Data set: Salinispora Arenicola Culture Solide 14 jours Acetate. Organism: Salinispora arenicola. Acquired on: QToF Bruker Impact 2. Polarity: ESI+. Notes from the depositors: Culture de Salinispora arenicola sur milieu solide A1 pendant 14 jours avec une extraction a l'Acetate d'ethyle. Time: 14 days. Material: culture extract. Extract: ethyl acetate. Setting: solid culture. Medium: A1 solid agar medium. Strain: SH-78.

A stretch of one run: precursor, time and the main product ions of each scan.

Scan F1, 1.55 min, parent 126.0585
126.0551 (10); 124.0771 (9); 120.9813 (4); 116.9655 (8); 112.0397 (4); 110.0246 (6); 109.0480 (10); 109.0414 (5); 108.0445 (100); 108.0236 (4); 107.0594 (4); 100.0825 (4); 96.0821 (4); 82.0646 (6); 81.0549 (6); 80.0499 (84); 55.0538 (9); 54.0445 (5); 54.0414 (4); 54.0302 (3); 53.0386 (19); 53.0036 (3)

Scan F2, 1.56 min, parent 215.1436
213.1550 (9); 197.1309 (16); 187.1429 (14); 171.1135 (11); 169.1336 (70); 146.9655 (13); 141.1403 (11); 141.1023 (39); 141.0652 (39); 123.0899 (18); 113.0708 (30); 101.0707 (16); 100.0753 (13); 96.0805 (16); 86.0965 (100); 86.0611 (9); 85.0407 (25); 83.0500 (9); 74.0601 (14); 69.0697 (11); 57.0706 (13); 56.0495 (22)

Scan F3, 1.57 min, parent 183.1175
166.1062 (6); 165.1017 (36); 159.9678 (8); 153.1042 (5); 148.9758 (6); 147.0932 (17); 139.0863 (18); 135.0919 (20); 131.9744 (22); 124.0962 (6); 123.0911 (100); 122.0829 (22); 122.0680 (5); 121.0751 (29); 110.0840 (6); 109.0748 (7); 108.9575 (16); 107.0620 (6); 97.9698 (7); 94.0641 (6); 90.9470 (9); 80.0496 (9)

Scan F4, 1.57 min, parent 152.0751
135.0945 (4); 135.0663 (5); 135.0612 (6); 134.0600 (100); 130.9809 (6); 126.0538 (14); 116.9665 (8); 110.0607 (43); 109.0754 (6); 109.0543 (6); 108.0454 (7); 107.0478 (4); 106.0649 (12); 104.0477 (4); 91.0551 (4); 82.0657 (6); 80.0492 (5); 79.0542 (8); 77.0398 (4); 65.0387 (4); 55.0538 (4); 53.0385 (10)

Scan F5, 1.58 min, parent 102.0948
102.0916 (29); 100.0743 (87); 97.0064 (12); 95.0479 (21); 90.9461 (14); 88.0222 (45); 79.0180 (15); 78.9947 (16); 77.0412 (22); 74.0962 (51); 73.0487 (31); 72.0828 (34); 67.0550 (47); 60.0446 (20); 58.0639 (65); 57.0698 (100); 56.9641 (25); 56.0578 (16); 56.0496 (70); 55.9346 (23); 55.0549 (38); 55.0173 (53)

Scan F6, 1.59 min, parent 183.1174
165.1019 (40); 159.9690 (7); 157.9788 (6); 153.1021 (28); 148.9763 (11); 147.0912 (17); 139.0860 (16); 135.0922 (26); 131.9748 (21); 126.9672 (9); 124.0930 (10); 123.0921 (100); 122.0824 (28); 121.0758 (22); 110.0818 (10); 109.0764 (8); 108.9571 (20); 108.0683 (12); 97.9678 (7); 90.9481 (6); 72.9365 (6); 53.0383 (7)

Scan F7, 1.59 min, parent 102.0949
102.0917 (100); 100.0759 (61); 98.0098 (19); 90.9467 (20); 88.0230 (21); 84.0788 (16); 83.0511 (16); 74.0966 (26); 73.8956 (14); 73.0520 (30); 60.0442 (20); 58.0649 (49); 58.0387 (21); 57.0698 (31); 57.0625 (21); 56.9645 (29); 56.0471 (16); 55.0525 (16); 55.0177 (14); 47.0298 (16); 46.0660 (25); 46.0273 (23)

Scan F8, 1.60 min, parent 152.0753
145.9906 (4); 136.0745 (4); 135.0637 (14); 134.0594 (100); 130.9818 (5); 126.0549 (20); 118.0337 (5); 116.9663 (12); 110.0601 (38); 110.0349 (5); 107.0500 (8); 106.0650 (36); 105.0774 (4); 91.0545 (5); 81.0317 (6); 80.9441 (5); 80.0495 (13); 79.0538 (8); 55.0552 (7); 53.0393 (8); 45.0321 (4); 45.0292 (5)

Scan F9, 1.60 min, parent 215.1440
213.1322 (23); 197.1279 (40); 194.9829 (14); 187.1488 (15); 179.0946 (13); 169.1330 (87); 158.0684 (16); 143.1190 (13); 141.1020 (45); 141.0658 (44); 130.0642 (20); 114.0896 (14); 113.0704 (33); 110.0598 (15); 109.0728 (13); 108.0445 (18); 101.0698 (14); 96.0476 (15); 86.0960 (100); 86.0433 (14); 85.0394 (38); 72.0815 (23)

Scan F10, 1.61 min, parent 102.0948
102.0924 (100); 100.0770 (32); 98.0082 (31); 97.0273 (12); 97.0067 (28); 95.0165 (9); 88.0235 (17); 85.0270 (11); 74.0158 (16); 73.0508 (21); 70.0143 (9); 60.0441 (37); 58.0657 (12); 58.0509 (19); 57.0694 (58); 57.0330 (21); 56.9947 (21); 56.9642 (38); 56.0509 (10); 55.9343 (15); 55.0541 (17); 55.0169 (25)

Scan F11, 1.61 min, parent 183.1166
165.1019 (43); 159.9694 (9); 153.1031 (12); 147.0926 (25); 139.0869 (19); 135.0907 (19); 134.0884 (10); 133.0773 (7); 131.9743 (30); 126.9679 (9); 124.0937 (10); 123.0918 (100); 122.0837 (33); 121.0762 (38); 110.0833 (10); 109.0791 (11); 108.9578 (32); 97.9684 (16); 94.0662 (7); 90.9473 (22); 80.0485 (7); 56.9419 (9)

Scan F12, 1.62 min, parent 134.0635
134.0605 (8); 116.9665 (5); 108.9619 (8); 108.0863 (7); 108.0039 (5); 107.0690 (4); 106.0664 (60); 97.0135 (5); 97.0071 (4); 95.0473 (5); 92.9007 (5); 92.0492 (8); 91.9471 (5); 91.0548 (100); 90.9019 (4); 87.8613 (10); 86.0950 (7); 79.0544 (24); 65.0388 (5); 53.0408 (8); 45.0444 (5); 45.0343 (7)

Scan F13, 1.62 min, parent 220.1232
220.1214 (12); 218.0872 (9); 204.1425 (10); 202.1084 (14); 194.9791 (7); 186.0861 (7); 185.0812 (6); 176.0511 (7); 149.9836 (7); 147.0893 (6); 146.0593 (11); 137.9582 (7); 137.0450 (9); 137.0323 (11); 136.0612 (100); 131.9762 (6); 123.0852 (12); 119.0488 (6); 119.0352 (11); 105.0700 (8); 101.9628 (6); 91.0558 (8)

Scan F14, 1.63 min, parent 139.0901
139.0872 (14); 134.9753 (7); 131.9500 (6); 126.0547 (6); 122.0595 (8); 121.0762 (44); 120.0434 (12); 116.9655 (100); 115.9692 (9); 114.9705 (18); 109.0762 (30); 108.9576 (15); 108.0680 (15); 107.0596 (9); 99.0920 (10); 98.9549 (7); 96.0683 (9); 92.0537 (10); 82.0641 (7); 80.9453 (28); 66.0348 (6); 55.0541 (5)

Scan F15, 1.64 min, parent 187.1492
181.9513 (31); 170.0616 (30); 159.9708 (13); 154.9631 (18); 153.9563 (29); 148.9629 (13); 146.9611 (16); 140.0536 (13); 136.9527 (25); 131.9759 (16); 131.1178 (31); 128.1076 (54); 126.9674 (11); 125.9596 (18); 123.9464 (13); 115.0516 (20); 114.0917 (100); 108.9575 (34); 105.9340 (13); 90.9474 (17); 72.0810 (14); 55.9349 (34)

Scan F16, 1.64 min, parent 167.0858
165.1064 (25); 150.0524 (15); 149.0695 (35); 144.9609 (19); 139.0861 (100); 126.0546 (39); 125.0715 (83); 124.0888 (43); 124.0389 (15); 121.0780 (33); 118.9628 (18); 116.9673 (39); 115.0533 (15); 109.0775 (40); 109.0500 (24); 108.0448 (33); 107.0610 (40); 106.0681 (26); 104.0552 (17); 80.9457 (28); 80.0485 (27); 70.0662 (72)

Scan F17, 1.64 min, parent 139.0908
137.0450 (7); 122.0795 (12); 122.0615 (19); 121.0756 (53); 118.9485 (7); 116.9662 (100); 115.9700 (16); 109.0758 (34); 108.9630 (7); 108.0668 (21); 108.0455 (9); 107.0596 (25); 99.0921 (11); 95.0592 (10); 94.0643 (7); 80.9446 (28); 80.0498 (8); 72.9401 (7); 71.0700 (7); 69.0480 (7); 65.0396 (11); 53.0387 (15)

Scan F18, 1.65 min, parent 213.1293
211.1451 (100); 185.1290 (18); 184.1526 (14); 183.1473 (32); 167.1217 (19); 165.1039 (16); 154.0730 (15); 139.1316 (15); 139.1230 (28); 138.1262 (21); 122.0968 (17); 114.0906 (41); 114.0544 (23); 110.0617 (14); 98.0596 (41); 91.0546 (14); 86.0956 (40); 86.0606 (39); 72.0808 (13); 70.0650 (96); 68.0489 (14); 55.0556 (13)

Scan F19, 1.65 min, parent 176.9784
175.0505 (11); 163.0892 (13); 160.0506 (47); 158.0615 (32); 148.0469 (12); 136.0504 (100); 135.9421 (12); 130.0655 (60); 126.9739 (15); 125.9595 (11); 123.9996 (13); 121.0654 (13); 118.0665 (23); 117.0500 (13); 108.9572 (12); 108.0545 (15); 105.0693 (27); 105.0452 (19); 103.0546 (12); 91.0551 (26); 81.0448 (19); 77.0425 (11)

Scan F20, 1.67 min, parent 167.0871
165.1039 (16); 152.0730 (15); 149.0732 (14); 140.0906 (14); 139.0874 (96); 135.0091 (15); 125.0700 (23); 124.0855 (32); 124.0748 (12); 121.0769 (24); 121.0666 (12); 116.9668 (34); 109.0772 (25); 108.0430 (19); 107.0614 (14); 106.0766 (13); 98.0621 (15); 84.9600 (23); 82.9912 (13); 80.9450 (15); 78.0487 (13); 70.0645 (100)

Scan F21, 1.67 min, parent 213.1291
211.1443 (100); 185.1274 (29); 183.1517 (23); 170.0690 (27); 169.0999 (14); 167.1164 (22); 165.1037 (14); 155.1542 (16); 154.0721 (27); 153.0559 (15); 146.9675 (12); 139.1244 (22); 138.1274 (19); 122.0961 (19); 114.0912 (21); 114.0546 (36); 100.0760 (15); 98.0597 (31); 86.0971 (33); 86.0596 (53); 72.0804 (34); 70.0648 (75)

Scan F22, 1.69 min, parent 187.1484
181.9530 (16); 170.0623 (17); 154.9633 (20); 153.9564 (14); 146.9622 (23); 146.1397 (10); 145.1329 (69); 136.9534 (32); 131.9754 (13); 131.1179 (29); 128.1065 (100); 123.9448 (21); 114.0914 (90); 109.0643 (11); 108.9586 (42); 96.0820 (15); 90.9490 (41); 86.0963 (98); 72.0806 (18); 72.0445 (10); 69.0703 (18); 55.9342 (22)

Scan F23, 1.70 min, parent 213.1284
211.1461 (100); 211.0876 (21); 185.1291 (47); 183.1488 (32); 170.0695 (38); 154.0797 (21); 154.0724 (24); 139.1314 (16); 139.1232 (35); 138.1283 (34); 135.0670 (17); 122.0957 (45); 114.0908 (45); 114.0557 (32); 100.0753 (26); 98.0597 (55); 98.0480 (21); 86.0965 (51); 86.0596 (47); 72.0820 (21); 70.0651 (85); 68.0487 (16)

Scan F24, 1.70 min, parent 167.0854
165.1054 (37); 151.0873 (21); 150.0544 (21); 149.1092 (27); 149.0701 (30); 142.9674 (37); 139.0880 (86); 126.0795 (31); 126.0556 (41); 125.0704 (29); 124.0876 (27); 124.0769 (38); 122.0831 (25); 116.9663 (53); 109.0757 (24); 109.0267 (24); 108.0453 (51); 98.0594 (36); 95.0530 (22); 80.9453 (26); 80.0490 (32); 70.0648 (100)

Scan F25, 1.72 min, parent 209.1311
183.1478 (54); 174.9904 (10); 169.0958 (9); 166.0860 (15); 165.1012 (11); 155.1531 (17); 154.0730 (29); 153.0637 (10); 141.1063 (15); 138.1265 (30); 135.0965 (16); 115.0552 (11); 114.0911 (30); 113.0346 (12); 109.0810 (10); 107.0490 (13); 106.0664 (9); 98.0608 (52); 91.0533 (17); 86.0970 (35); 72.0455 (16); 70.0652 (100)

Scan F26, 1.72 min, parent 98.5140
97.0120 (27); 97.0053 (29); 95.0705 (25); 90.9482 (48); 89.1039 (48); 87.0045 (67); 82.0624 (29); 81.9408 (100); 81.0436 (38); 72.9375 (29); 57.0241 (27); 57.0089 (40); 56.9651 (60); 56.0488 (23); 55.9331 (40); 55.0527 (67)

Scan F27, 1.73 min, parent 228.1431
212.1118 (10); 211.1075 (49); 204.9669 (12); 181.9502 (48); 177.9807 (8); 169.0973 (21); 163.9407 (7); 146.9632 (20); 142.1037 (12); 141.1020 (100); 128.9503 (10); 123.9458 (8); 118.9425 (7); 114.0888 (8); 113.1088 (19); 113.0344 (12); 108.9584 (8); 96.0808 (18); 86.0959 (24); 86.0595 (12); 85.0401 (41); 55.9347 (13)

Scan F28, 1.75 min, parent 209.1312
194.1170 (13); 183.1499 (54); 169.1059 (10); 169.0771 (11); 155.1552 (23); 154.0737 (26); 153.0686 (11); 151.0841 (15); 148.0818 (12); 141.1040 (19); 138.1280 (42); 138.1196 (16); 134.0593 (12); 133.1041 (12); 121.0658 (13); 114.0914 (45); 107.0590 (12); 98.0602 (62); 91.0555 (16); 86.0968 (43); 72.0451 (14); 70.0651 (100)

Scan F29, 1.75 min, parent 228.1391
212.1094 (7); 211.1081 (36); 204.9713 (6); 181.9516 (32); 169.0976 (18); 163.9391 (5); 154.9604 (5); 146.9604 (12); 142.1035 (6); 141.1015 (100); 128.9496 (6); 123.9445 (6); 118.9470 (5); 113.1064 (23); 113.0348 (10); 108.9582 (5); 105.9351 (5); 96.0806 (14); 90.9475 (7); 86.0956 (13); 85.0398 (30); 55.9349 (4)

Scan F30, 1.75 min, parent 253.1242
251.1406 (7); 213.9183 (6); 203.9384 (5); 196.1339 (14); 195.1119 (8); 195.0831 (8); 194.0795 (56); 193.0984 (8); 182.0810 (11); 178.0770 (6); 153.0757 (10); 152.0703 (100); 151.0873 (17); 150.0562 (5); 136.0744 (6); 135.0572 (5); 135.0486 (5); 134.0594 (20); 124.0751 (45); 123.0666 (6); 96.0803 (10); 95.0856 (5)

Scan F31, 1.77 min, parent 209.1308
195.0711 (10); 193.0793 (23); 183.1492 (47); 169.0762 (17); 165.1011 (12); 164.0784 (13); 155.1556 (12); 154.0726 (44); 153.0639 (14); 151.0732 (16); 147.0934 (10); 146.0929 (10); 141.1011 (22); 138.1265 (33); 127.0867 (14); 114.0922 (30); 112.0268 (11); 107.0484 (13); 98.0595 (53); 86.0968 (51); 85.0406 (11); 70.0649 (100)

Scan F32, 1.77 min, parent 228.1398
212.1070 (7); 211.1076 (65); 204.9694 (9); 186.9558 (7); 181.9506 (41); 169.0963 (31); 163.9396 (7); 153.9546 (8); 146.9633 (14); 142.1058 (8); 141.1015 (100); 136.9531 (8); 131.9756 (7); 118.9431 (7); 113.1079 (26); 113.0347 (11); 108.9581 (10); 96.0801 (20); 90.9469 (13); 86.0960 (17); 85.0388 (51); 55.9333 (8)

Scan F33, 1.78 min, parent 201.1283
176.9737 (30); 169.9776 (10); 158.9624 (13); 153.9559 (69); 149.9887 (8); 149.9817 (8); 146.9619 (100); 135.9478 (15); 131.9731 (14); 128.9505 (37); 128.1071 (8); 126.9704 (8); 125.9608 (31); 117.9353 (9); 114.0939 (15); 108.9586 (40); 90.9483 (10); 89.9403 (10); 86.0964 (47); 72.9376 (18); 71.9298 (8); 55.9338 (27)

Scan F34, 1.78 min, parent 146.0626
146.0598 (14); 144.0465 (2); 128.1080 (3); 128.0488 (12); 119.0712 (5); 118.0650 (100); 117.0576 (32); 113.0322 (2); 112.0200 (2); 108.9589 (4); 103.0545 (5); 97.0059 (3); 94.0436 (2); 92.0577 (4); 91.0538 (65); 90.0467 (8); 89.0383 (6); 86.0958 (9); 85.0655 (3); 70.0298 (2); 66.0466 (2); 65.0393 (7)

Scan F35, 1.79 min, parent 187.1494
181.9538 (2); 170.0617 (3); 154.9642 (2); 153.9565 (2); 150.9745 (2); 146.9612 (4); 146.1365 (7); 145.1335 (75); 136.9552 (4); 131.9740 (2); 129.1099 (6); 128.1069 (88); 126.9685 (2); 123.9473 (2); 108.9584 (3); 90.9482 (3); 87.0992 (6); 86.0964 (100); 72.0438 (9); 69.0703 (10); 60.0443 (6); 55.9340 (3)

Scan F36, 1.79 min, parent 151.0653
151.0618 (100); 149.0584 (6); 134.0608 (11); 128.0464 (7); 125.0783 (6); 117.9694 (8); 116.9659 (23); 110.0601 (7); 110.0345 (48); 109.0751 (8); 108.0476 (7); 106.0631 (10); 105.0686 (8); 96.0805 (17); 95.0526 (7); 94.0639 (10); 94.0396 (24); 91.0547 (10); 80.0485 (10); 79.0553 (7); 53.0386 (7); 45.0341 (9)

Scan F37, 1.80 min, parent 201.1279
176.9708 (35); 173.1299 (14); 154.9603 (9); 153.9574 (41); 146.9615 (100); 135.9451 (14); 131.9739 (13); 128.9515 (32); 128.1068 (12); 126.9675 (10); 125.9620 (25); 123.9466 (9); 114.0900 (13); 108.9581 (25); 96.0783 (9); 90.9476 (36); 89.9404 (8); 86.0966 (59); 85.0383 (8); 72.9376 (12); 60.0438 (19); 55.9346 (23)

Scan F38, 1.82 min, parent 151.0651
151.0614 (100); 134.0593 (5); 133.0821 (4); 128.0476 (5); 123.0207 (3); 116.9666 (13); 115.0595 (4); 112.0544 (3); 111.0445 (4); 110.0579 (3); 110.0353 (57); 108.0442 (6); 107.0624 (5); 107.0500 (4); 96.0810 (8); 94.0650 (4); 94.0396 (8); 82.0404 (10); 80.9460 (3); 80.0498 (4); 55.0291 (7); 53.0389 (4)

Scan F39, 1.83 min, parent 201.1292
176.9736 (28); 173.1297 (22); 158.9601 (9); 156.1050 (10); 153.9557 (56); 146.9604 (100); 135.9438 (14); 128.9508 (29); 128.1055 (13); 126.0904 (10); 125.9610 (17); 114.0909 (16); 114.0421 (11); 108.9583 (23); 96.0807 (8); 90.9483 (12); 86.0965 (77); 85.0392 (14); 72.9373 (8); 71.0543 (8); 60.0443 (11); 55.9344 (25)

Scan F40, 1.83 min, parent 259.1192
257.1444 (97); 241.1249 (86); 240.1271 (91); 239.1161 (59); 230.0630 (69); 201.1093 (62); 198.1390 (61); 176.0683 (72); 175.9661 (70); 170.0749 (86); 161.1312 (67); 150.9692 (61); 141.1029 (58); 133.0822 (70); 131.0729 (64); 123.0445 (69); 120.0820 (64); 115.0540 (81); 105.0346 (100); 103.0569 (84); 89.0589 (97); 57.0716 (84)

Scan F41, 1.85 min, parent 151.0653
138.0302 (6); 128.0460 (9); 124.0515 (3); 122.0624 (4); 118.0510 (4); 116.9656 (11); 111.0393 (5); 110.0620 (5); 110.0352 (100); 108.0428 (3); 106.0651 (5); 96.0802 (8); 95.0462 (4); 94.0654 (9); 94.0407 (21); 91.0553 (5); 83.0247 (4); 82.0408 (5); 80.0492 (4); 55.0282 (8); 53.0386 (6); 45.0331 (5)

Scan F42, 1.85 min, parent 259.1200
259.1199 (100); 241.0617 (10); 239.1176 (11); 219.9830 (10); 219.0995 (9); 172.9763 (9); 172.1041 (13); 170.0647 (9); 165.0701 (9); 149.9474 (9); 147.0685 (9); 142.9883 (21); 137.0616 (12); 136.0949 (9); 133.0614 (13); 114.0909 (13); 113.9609 (9); 109.0953 (11); 109.0640 (10); 105.0704 (11); 99.0458 (9); 69.0698 (11)

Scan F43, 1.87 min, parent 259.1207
240.1538 (37); 240.1169 (45); 222.0888 (50); 220.0457 (35); 200.0969 (37); 187.0634 (35); 179.0891 (56); 174.9670 (67); 172.0927 (50); 171.0779 (44); 165.1250 (35); 147.0304 (55); 145.0719 (51); 144.9556 (35); 143.0635 (38); 114.0928 (84); 108.0802 (40); 96.0813 (100); 90.0647 (47); 86.0593 (49); 72.9369 (57); 45.0234 (35)

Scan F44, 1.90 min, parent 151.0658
146.0334 (9); 136.0383 (13); 134.0599 (13); 133.0791 (15); 122.0596 (9); 121.0737 (7); 121.0272 (18); 116.9659 (23); 110.0653 (13); 110.0593 (15); 110.0346 (100); 109.0753 (13); 109.0522 (8); 105.0462 (9); 96.0811 (10); 94.0638 (9); 94.0406 (35); 94.0281 (8); 82.9185 (11); 82.0412 (10); 67.0551 (8); 55.0281 (19)

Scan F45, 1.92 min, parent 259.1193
259.1181 (100); 240.1338 (25); 212.1300 (32); 198.9774 (20); 174.0904 (25); 162.0533 (33); 138.0625 (23); 123.1213 (26); 120.0805 (40); 114.0909 (77); 107.0532 (34); 105.0373 (28); 102.0890 (26); 100.0355 (23); 97.0664 (20); 96.0808 (45); 93.0679 (24); 91.0537 (21); 86.0599 (20); 82.0562 (20); 74.0641 (36); 72.9361 (21)

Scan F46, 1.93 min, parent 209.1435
183.1484 (37); 169.0793 (15); 155.1522 (20); 154.0836 (17); 154.0749 (34); 151.0730 (15); 150.0551 (44); 138.1281 (25); 122.0594 (19); 121.0656 (15); 121.0289 (17); 114.0950 (20); 114.0912 (22); 110.0604 (20); 106.0626 (12); 98.0593 (62); 89.0595 (27); 86.0970 (63); 70.0651 (100); 59.0490 (16); 55.0535 (13); 45.0339 (55)

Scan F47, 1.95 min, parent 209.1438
183.1511 (95); 174.9669 (14); 169.0746 (18); 165.1022 (19); 155.1530 (26); 154.0743 (58); 153.0662 (14); 151.0785 (19); 150.0543 (84); 138.1264 (45); 122.0590 (34); 121.0273 (28); 114.0908 (49); 98.0601 (57); 95.0492 (23); 91.0533 (19); 89.0604 (27); 86.0959 (89); 70.0651 (100); 59.0496 (27); 47.0715 (17); 45.0337 (86)

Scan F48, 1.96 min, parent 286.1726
284.3069 (2); 284.2882 (3); 268.1662 (5); 268.1515 (4); 263.9061 (2); 216.0516 (3); 212.1397 (2); 212.1255 (2); 190.0497 (2); 175.0285 (2); 138.1049 (3); 115.0950 (7); 114.0912 (100); 113.0390 (2); 97.0852 (3); 96.0805 (25); 96.0516 (2); 96.0394 (2); 95.0847 (2); 93.0712 (2); 69.0699 (7); 55.0551 (4)

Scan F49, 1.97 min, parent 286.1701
284.1476 (2); 268.1542 (3); 265.0403 (2); 211.0916 (2); 182.1291 (2); 160.1301 (3); 133.1015 (2); 131.0856 (2); 129.0618 (2); 117.9617 (2); 115.0945 (3); 114.0914 (100); 108.0821 (2); 97.0844 (4); 96.0804 (33); 93.0736 (2); 88.9527 (2); 87.9174 (2); 79.0512 (2); 69.0707 (7); 55.0537 (3); 44.9623 (2)

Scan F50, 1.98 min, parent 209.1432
183.1506 (69); 169.0778 (12); 167.0601 (12); 162.0945 (17); 155.1539 (20); 154.0733 (49); 150.0903 (12); 150.0557 (66); 138.1285 (39); 138.0726 (13); 122.0597 (26); 121.0664 (14); 121.0584 (13); 114.0913 (23); 98.0599 (48); 98.0500 (14); 91.0546 (21); 89.0589 (29); 86.0963 (65); 70.0650 (100); 59.0494 (25); 45.0345 (36)

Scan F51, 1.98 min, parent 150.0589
135.0440 (13); 134.0578 (24); 133.0527 (12); 123.0938 (13); 123.0105 (17); 122.0599 (63); 121.0367 (17); 121.0270 (100); 116.9670 (22); 115.9755 (12); 110.0602 (34); 110.0324 (17); 107.0497 (15); 105.0689 (11); 105.0445 (14); 97.0065 (38); 95.0487 (43); 94.0659 (17); 93.0692 (11); 88.0766 (12); 80.0505 (21); 53.0380 (22)

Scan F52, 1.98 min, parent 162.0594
160.0819 (11); 144.0563 (16); 134.0596 (21); 132.1332 (7); 121.0586 (11); 120.0558 (100); 117.0570 (8); 116.9659 (17); 115.9717 (8); 115.0549 (6); 108.9594 (7); 108.0542 (9); 107.0497 (28); 106.0652 (12); 105.0700 (42); 105.0437 (7); 93.0454 (17); 91.0540 (8); 90.9467 (10); 80.9460 (11); 77.0379 (15); 53.0392 (7)

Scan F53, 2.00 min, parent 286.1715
268.1544 (5); 212.1275 (3); 212.0597 (3); 207.1393 (2); 200.9928 (3); 177.0713 (2); 174.0450 (2); 157.1050 (2); 148.0296 (4); 130.0669 (2); 115.0950 (8); 114.0914 (100); 114.0663 (2); 108.9591 (2); 97.0833 (4); 97.0332 (2); 96.0809 (37); 91.0526 (4); 90.9495 (2); 79.0542 (2); 71.0506 (3); 69.0705 (4)

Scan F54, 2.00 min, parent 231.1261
229.2356 (54); 195.0646 (55); 184.9617 (75); 170.0837 (47); 156.0797 (51); 155.0630 (73); 151.9882 (55); 146.1030 (66); 144.0891 (55); 143.0711 (56); 128.0655 (62); 120.9664 (47); 115.0578 (100); 114.0910 (55); 110.0602 (57); 108.0452 (46); 107.0490 (72); 102.9473 (52); 99.0443 (69); 91.0564 (55); 81.0699 (51); 55.0151 (47)

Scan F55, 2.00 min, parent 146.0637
146.0604 (33); 144.0819 (3); 144.0453 (4); 120.0163 (2); 119.0681 (8); 118.0649 (100); 117.0573 (40); 115.0548 (4); 113.0282 (3); 112.0259 (3); 108.9578 (3); 98.9787 (3); 97.0059 (4); 92.9935 (2); 92.0576 (4); 91.0543 (87); 90.0462 (9); 89.0458 (3); 89.0387 (9); 86.0623 (3); 85.0639 (4); 55.9340 (3)

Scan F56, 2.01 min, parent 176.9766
175.0872 (100); 162.0525 (19); 160.0773 (23); 158.0621 (32); 152.9726 (19); 138.0316 (19); 136.0756 (33); 136.0560 (22); 134.0637 (31); 132.0803 (20); 131.0677 (21); 130.0650 (94); 128.9505 (27); 125.0039 (18); 118.0754 (25); 118.0650 (48); 117.0617 (17); 108.9574 (19); 105.0687 (30); 103.0543 (40); 97.0076 (21); 91.0543 (83)

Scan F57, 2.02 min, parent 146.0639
146.0605 (37); 144.0826 (5); 143.1204 (2); 131.9742 (2); 129.0478 (2); 126.9694 (2); 122.0379 (2); 119.0691 (12); 118.0652 (100); 117.8562 (3); 117.0576 (32); 115.0576 (2); 112.0188 (3); 108.9600 (3); 107.0472 (3); 97.0102 (2); 92.0577 (6); 91.0543 (71); 90.9476 (3); 90.0473 (10); 89.0380 (4); 65.0384 (3)

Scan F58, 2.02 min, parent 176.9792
175.0861 (64); 158.0598 (23); 154.0515 (14); 153.9543 (16); 136.0604 (20); 132.0809 (13); 132.0421 (14); 130.0652 (100); 125.0030 (19); 122.0997 (13); 121.0615 (12); 121.0422 (25); 120.0613 (25); 118.0660 (45); 117.0613 (16); 105.0686 (15); 103.0533 (18); 98.9768 (14); 97.0105 (21); 91.0546 (45); 90.9488 (25); 77.0398 (12)

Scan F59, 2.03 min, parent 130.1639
126.9725 (20); 125.9604 (33); 124.9491 (15); 121.0624 (12); 112.0749 (15); 108.9576 (25); 99.0880 (15); 97.0070 (100); 96.0230 (15); 90.0350 (14); 88.0762 (70); 86.0968 (14); 84.0797 (25); 83.0590 (13); 83.0129 (14); 71.9282 (15); 71.9166 (14); 67.9336 (16); 65.0404 (13); 57.0699 (31); 55.9341 (98); 55.0186 (12)

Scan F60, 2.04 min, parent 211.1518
194.1171 (8); 194.0883 (13); 183.1490 (75); 169.0749 (11); 166.1239 (9); 155.1558 (25); 154.0735 (41); 153.0662 (14); 150.0553 (9); 146.9595 (8); 138.1271 (22); 127.0862 (12); 114.0910 (50); 107.0486 (9); 98.0603 (52); 93.0689 (9); 91.0537 (10); 86.0962 (64); 80.0602 (11); 70.0652 (100); 59.0464 (8); 45.0339 (16)

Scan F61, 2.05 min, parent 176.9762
175.0879 (98); 174.9409 (23); 158.0603 (79); 146.9633 (23); 142.0579 (21); 136.0630 (22); 133.0643 (25); 132.9619 (25); 131.0659 (49); 130.0658 (100); 121.0632 (30); 120.0550 (24); 118.0667 (48); 117.0596 (32); 108.9565 (27); 107.0508 (25); 105.0687 (48); 103.0541 (30); 97.0080 (36); 91.0542 (76); 79.0552 (45); 45.0359 (25)

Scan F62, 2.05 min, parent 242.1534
225.1243 (39); 224.1004 (19); 224.0899 (17); 222.1376 (19); 198.1275 (23); 197.1292 (64); 183.0722 (16); 154.0702 (13); 145.9699 (13); 129.0666 (30); 127.0515 (34); 125.0726 (17); 121.1079 (15); 114.0892 (18); 110.0213 (13); 98.0967 (15); 97.0517 (12); 91.0572 (23); 86.0962 (100); 84.0808 (13); 84.0443 (76); 58.0651 (13)

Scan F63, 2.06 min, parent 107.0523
107.0492 (100); 105.0454 (15); 97.0107 (8); 97.0052 (12); 95.0130 (31); 91.0534 (19); 90.9466 (19); 89.9506 (12); 88.9486 (16); 87.0035 (17); 86.0080 (11); 82.0647 (9); 80.0496 (12); 79.0559 (9); 79.0473 (7); 77.0441 (24); 77.0387 (34); 63.9415 (7); 55.9341 (7); 55.0174 (11); 53.0396 (58); 51.0207 (18)
